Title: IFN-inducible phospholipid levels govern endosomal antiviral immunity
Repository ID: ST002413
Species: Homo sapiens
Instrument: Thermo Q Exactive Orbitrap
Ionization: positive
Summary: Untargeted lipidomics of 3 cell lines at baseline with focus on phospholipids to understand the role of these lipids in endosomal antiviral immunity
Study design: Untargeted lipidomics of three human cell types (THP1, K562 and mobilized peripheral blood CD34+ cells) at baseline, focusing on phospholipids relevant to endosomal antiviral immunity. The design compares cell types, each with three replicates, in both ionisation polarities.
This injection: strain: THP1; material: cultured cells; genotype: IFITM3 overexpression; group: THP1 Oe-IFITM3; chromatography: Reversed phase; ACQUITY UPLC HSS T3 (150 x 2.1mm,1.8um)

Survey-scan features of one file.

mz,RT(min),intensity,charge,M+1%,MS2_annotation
305.1570,1.17,5.4e5,-,-,
277.1048,1.17,5.1e5,-,-,
321.1311,1.17,4.1e5,-,-,
357.0878,1.17,3.9e5,-,-,
365.1573,1.17,3.4e5,-,-,
166.0863,1.19,5.1e5,1,9,
154.1203,1.19,3.4e5,-,-,C7H17NNaO+
157.0836,1.20,3.2e5,-,-,
260.1858,1.22,5.8e5,1,13,
140.1046,1.22,5.3e5,1,7,
184.0735,1.23,1.2e6,-,-,
210.1350,1.40,2.2e6,1,9,
183.0783,1.65,7.7e5,-,-,
165.0511,1.68,4.3e5,-,-,
165.0510,1.84,5.1e5,-,-,
165.0511,1.95,5.3e5,-,-,
184.0820,2.23,7.0e5,-,-,
199.9992,2.51,5.2e5,-,-,
181.0286,2.51,3.6e5,-,-,
170.1540,2.51,3.3e5,-,-,
169.1701,2.75,5.1e5,-,-,
169.1700,2.90,5.8e5,-,-,
169.1700,3.24,7.3e5,-,-,
169.1700,3.36,7.9e5,-,-,
473.2649,3.45,3.3e5,1,27,
169.1700,3.54,8.7e5,-,-,
343.2956,3.73,5.5e5,1,20,
169.1700,3.76,9.8e5,-,-,
383.2686,3.78,1.9e6,1,17,
455.3877,3.78,6.8e5,1,28,
441.3721,3.78,5.9e5,1,22,
412.3203,3.78,5.7e5,1,20,
311.1263,3.78,4.0e5,1,13,
169.1700,3.97,1.0e6,-,-,
301.2851,4.06,1.8e6,1,18,
304.2999,4.82,5.5e6,1,23,C21H38N [M]+
169.1700,4.82,1.2e6,-,-,
170.1540,4.85,4.0e5,-,-,
153.1388,4.95,3.4e5,-,-,C9H17N2+
170.1540,5.03,3.8e5,-,-,
